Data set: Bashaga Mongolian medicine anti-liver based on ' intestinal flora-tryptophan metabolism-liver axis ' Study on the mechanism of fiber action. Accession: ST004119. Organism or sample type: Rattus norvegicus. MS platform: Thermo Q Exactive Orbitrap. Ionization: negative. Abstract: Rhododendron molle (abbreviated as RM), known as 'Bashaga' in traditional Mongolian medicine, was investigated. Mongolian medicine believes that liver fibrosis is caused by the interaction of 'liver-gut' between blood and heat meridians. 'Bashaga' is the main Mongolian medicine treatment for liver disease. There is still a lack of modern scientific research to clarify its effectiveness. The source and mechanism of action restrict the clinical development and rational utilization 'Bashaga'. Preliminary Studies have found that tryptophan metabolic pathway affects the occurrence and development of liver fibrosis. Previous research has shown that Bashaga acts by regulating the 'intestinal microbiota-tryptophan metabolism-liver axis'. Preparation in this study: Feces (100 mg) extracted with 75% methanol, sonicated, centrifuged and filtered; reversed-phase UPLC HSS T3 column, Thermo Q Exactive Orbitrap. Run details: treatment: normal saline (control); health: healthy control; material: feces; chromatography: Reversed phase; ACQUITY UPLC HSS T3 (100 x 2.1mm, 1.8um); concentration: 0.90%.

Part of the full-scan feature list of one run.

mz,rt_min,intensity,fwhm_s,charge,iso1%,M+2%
173.9254,2.91,5.1e4,28,-,-,-
322.0943,2.91,4.6e4,17,-,-,-
223.1086,2.91,4.4e4,21,-,-,-
214.8797,2.91,4.2e4,11,-,-,-
118.9316,2.91,3.9e4,19,-,-,-
207.9182,2.91,3.9e4,21,-,-,-
169.0862,2.91,3.5e4,11,-,-,-
175.0968,2.95,4.2e5,9,-,-,-
187.0606,2.95,3.7e5,17,-,-,-
203.0920,2.95,3.1e5,11,-,-,-
341.0625,2.95,2.6e5,9,-,-,-
230.9967,2.95,2.4e5,6,-,-,-
286.0029,2.95,2.1e5,13,-,-,-
356.0472,2.95,1.7e5,19,-,-,-
146.9650,2.95,1.1e5,19,-,-,-
350.0886,2.95,1.1e5,15,-,-,-
329.0812,2.95,8.8e4,9,-,-,-
486.2564,2.95,8.1e4,23,-,-,-
243.8993,2.95,8.0e4,21,-,-,-
146.0238,2.95,6.7e4,11,-,-,-
153.0547,2.95,4.9e4,13,-,-,-
112.9844,2.98,4.9e4,15,-,-,-
167.0342,3.02,1.3e5,13,-,-,-
157.0498,3.02,4.6e4,17,-,-,-
536.2067,3.05,3.6e5,11,-,-,-
226.1081,3.05,3.4e5,11,-,-,-
259.0722,3.05,3.2e5,6,-,-,-
469.0808,3.05,3.1e5,11,-,-,-
243.1712,3.05,2.8e5,13,-,-,-
277.0753,3.05,2.4e5,13,-,-,-
189.1125,3.05,2.2e5,19,-,-,-
227.1033,3.05,1.7e5,6,-,-,-
290.1692,3.05,1.5e5,15,-,-,-
227.0560,3.05,1.5e5,17,-,-,-
293.1241,3.05,1.5e5,8,-,-,-
160.0242,3.05,1.4e5,13,-,-,-
325.0959,3.05,1.3e5,25,-,-,-
245.1029,3.05,1.3e5,34,-,-,-
325.0863,3.05,1.3e5,8,-,-,-
277.1226,3.05,1.3e5,11,-,-,-
467.1940,3.05,1.2e5,8,-,-,-
335.1255,3.05,1.0e5,6,-,-,-
357.0634,3.05,5.5e4,13,-,-,-
301.1294,3.09,4.3e5,19,-,-,-
235.0644,3.09,4.1e5,13,-,-,-
350.9683,3.09,4.1e5,8,-,-,-
248.0561,3.09,3.9e5,8,-,-,-
207.0430,3.09,3.6e5,6,-,-,-
161.0472,3.09,3.6e5,8,-,-,-
271.0473,3.09,3.3e5,8,-,-,-
295.0856,3.09,3.1e5,13,-,-,-
281.0700,3.09,3.1e5,8,-,-,-
347.1161,3.09,2.7e5,19,-,-,-
270.0449,3.09,2.7e5,6,-,-,-
289.9984,3.09,2.6e5,8,-,-,-
363.1594,3.09,2.6e5,8,-,-,-
357.2143,3.09,2.5e5,8,-,-,-
291.0911,3.09,2.4e5,15,-,-,-
325.1845,3.09,2.3e5,11,-,-,-
665.2831,3.09,2.3e5,19,-,-,-
289.1117,3.09,2.3e5,17,-,-,-
279.0906,3.09,2.3e5,8,-,-,-
339.1108,3.09,2.2e5,8,-,-,-
433.1142,3.09,2.1e5,6,-,-,-
329.1606,3.09,2.1e5,40,-,-,-
274.0332,3.09,2.1e5,11,-,-,-
134.0600,3.09,1.9e5,13,-,-,-
349.0960,3.09,1.8e5,25,-,-,-
243.0872,3.09,1.7e5,8,-,-,-
332.0780,3.09,1.6e5,17,-,-,-
273.1247,3.09,1.6e5,8,-,-,-
175.0266,3.09,1.6e5,8,-,-,-
299.0706,3.09,1.6e5,8,-,-,-
196.0609,3.09,1.5e5,17,-,-,-
463.1644,3.09,1.5e5,13,-,-,-
164.0342,3.09,1.4e5,8,-,-,-
216.0329,3.09,1.3e5,8,-,-,-
409.2809,3.09,1.3e5,11,-,-,-
472.2771,3.09,1.3e5,13,-,-,-
347.0802,3.09,1.2e5,11,-,-,-
238.0176,3.09,1.2e5,8,-,-,-
194.0452,3.09,1.1e5,8,-,-,-
303.0547,3.09,4.8e4,32,-,-,-
291.0544,3.09,4.2e4,8,-,-,-
201.0763,3.12,3.4e5,13,-,-,-
296.6169,3.12,3.0e5,11,-,-,-
324.9451,3.12,2.5e5,8,-,-,-
330.2037,3.12,1.6e5,13,-,-,-
337.0962,3.12,1.4e5,15,-,-,-
300.1929,3.12,1.4e5,8,-,-,-
339.0547,3.12,1.4e5,11,-,-,-
331.0853,3.12,1.3e5,21,-,-,-
335.0804,3.12,1.2e5,17,-,-,-
119.0490,3.12,1.2e5,8,-,-,-
194.9053,3.12,1.1e5,25,-,-,-
288.9685,3.12,1.0e5,11,-,-,-
261.0882,3.12,9.9e4,17,-,-,-
132.8991,3.12,8.9e4,28,-,-,-
287.1038,3.12,8.0e4,11,-,-,-
287.1252,3.12,7.9e4,19,-,-,-
317.0700,3.12,7.6e4,27,-,-,-
365.1273,3.16,4.1e5,8,-,-,-
368.8843,3.16,3.7e5,11,-,-,-
366.8875,3.16,3.5e5,11,-,-,-
197.1177,3.16,2.2e5,8,-,-,-
417.1588,3.16,2.1e5,11,-,-,-
277.1558,3.16,2.1e5,12,-,-,-
394.1147,3.16,1.9e5,11,-,-,-
435.2059,3.16,1.8e5,13,-,-,-
245.0124,3.16,1.7e5,13,-,-,-
557.1412,3.16,1.5e5,8,-,-,-
294.0984,3.16,1.4e5,6,-,-,-
301.1400,3.16,1.1e5,11,-,-,-
353.1597,3.16,1.0e5,27,-,-,-
361.1412,3.19,4.3e5,10,-,-,-
287.0961,3.19,3.8e5,15,-,-,-
180.0294,3.19,2.9e5,8,-,-,-
391.1984,3.19,2.8e5,17,-,-,-
323.1170,3.19,2.6e5,17,-,-,-
179.0706,3.19,2.1e5,8,-,-,-
135.8937,3.19,2.0e5,44,-,-,-
233.1391,3.19,1.3e5,15,-,-,-
378.2030,3.19,6.6e4,12,-,-,-
445.1904,3.19,6.2e4,11,-,-,-
323.0807,3.23,4.3e5,10,-,-,-
241.0716,3.23,4.1e5,8,-,-,-
209.0850,3.23,3.4e5,6,-,-,-
329.0698,3.23,3.1e5,10,-,-,-
135.0440,3.23,3.0e5,10,-,-,-
215.1284,3.23,2.5e5,19,-,-,-
291.1815,3.23,2.5e5,10,-,-,-
123.0440,3.23,2.2e5,6,-,-,-
295.1204,3.23,2.2e5,17,-,-,-
433.1898,3.23,1.9e5,36,-,-,-
249.0802,3.23,1.5e5,10,-,-,-
367.1764,3.23,1.5e5,15,-,-,-
321.1462,3.23,1.4e5,15,-,-,-
363.1113,3.23,1.2e5,19,-,-,-
222.0228,3.23,1.1e5,10,-,-,-
383.1712,3.23,1.0e5,8,-,-,-
299.1247,3.23,9.9e4,8,-,-,-
265.1057,3.26,4.3e5,8,-,-,-
427.2337,3.26,4.2e5,12,1,24,-
253.1081,3.26,3.8e5,10,-,-,-
377.2181,3.26,3.2e5,19,-,-,-
600.3902,3.26,3.0e5,8,-,-,-
221.0850,3.26,3.0e5,17,-,-,-
631.2409,3.26,2.8e5,10,-,-,-
247.1187,3.26,2.6e5,12,-,-,-
151.0754,3.26,2.5e5,8,-,-,-
283.0861,3.26,2.5e5,17,-,-,-
297.1341,3.26,2.3e5,34,-,-,-
317.1606,3.26,2.1e5,19,-,-,-
213.0762,3.26,2.0e5,21,-,-,-
362.1452,3.26,1.9e5,12,-,-,-
461.1854,3.26,1.8e5,17,-,-,-
262.0718,3.26,1.8e5,21,-,-,-
461.1488,3.26,1.6e5,12,-,-,-
435.2601,3.26,1.5e5,21,-,-,-
275.0597,3.26,1.5e5,10,-,-,-
313.1295,3.26,1.4e5,15,-,-,-
319.1303,3.26,1.3e5,8,-,-,-
419.2290,3.26,1.2e5,27,-,-,-
199.0971,3.26,1.1e5,23,-,-,-
299.1137,3.26,1.0e5,29,-,-,-
480.2718,3.26,8.2e4,15,-,-,-
439.1642,3.26,7.5e4,23,-,-,-
303.6068,3.26,7.4e4,8,-,-,-
239.0920,3.29,4.0e5,19,-,-,-
487.2376,3.29,3.6e5,8,-,-,-
482.2873,3.29,3.3e5,12,-,-,-
473.3234,3.29,2.8e5,10,-,-,-
591.2824,3.29,2.8e5,12,-,-,-
132.0443,3.29,2.7e5,10,-,-,-
424.2197,3.29,2.5e5,8,-,-,-
153.8676,3.29,2.2e5,21,-,-,-
353.1971,3.29,2.1e5,27,-,-,-
303.1814,3.29,1.6e5,17,-,-,-
196.0066,3.29,1.5e5,10,-,-,-
162.8382,3.29,1.1e5,10,-,-,-
470.2609,3.29,1.0e5,17,-,-,-
323.0608,3.29,1.0e5,17,-,-,-
261.1707,3.29,1.0e5,12,-,-,-
233.0486,3.29,8.8e4,27,-,-,-
224.0924,3.33,4.2e5,19,-,-,-
908.5168,3.33,4.0e5,8,-,-,-
229.1079,3.33,3.4e5,23,-,-,-
333.1921,3.33,3.2e5,15,-,-,-
275.1502,3.33,3.1e5,8,-,-,-
289.9761,3.33,2.9e5,8,-,-,-
254.1033,3.33,2.3e5,12,-,-,-
269.1027,3.33,2.1e5,17,-,-,-
151.0391,3.33,2.0e5,17,-,-,-
464.2767,3.33,1.4e5,19,-,-,-
417.1954,3.33,1.3e5,19,-,-,-
545.3333,3.33,1.3e5,25,-,-,-
213.1128,3.33,1.1e5,27,-,-,-
313.1658,3.36,4.3e5,29,-,-,-
237.0806,3.36,4.1e5,17,-,-,-
431.1741,3.36,3.3e5,23,-,-,-
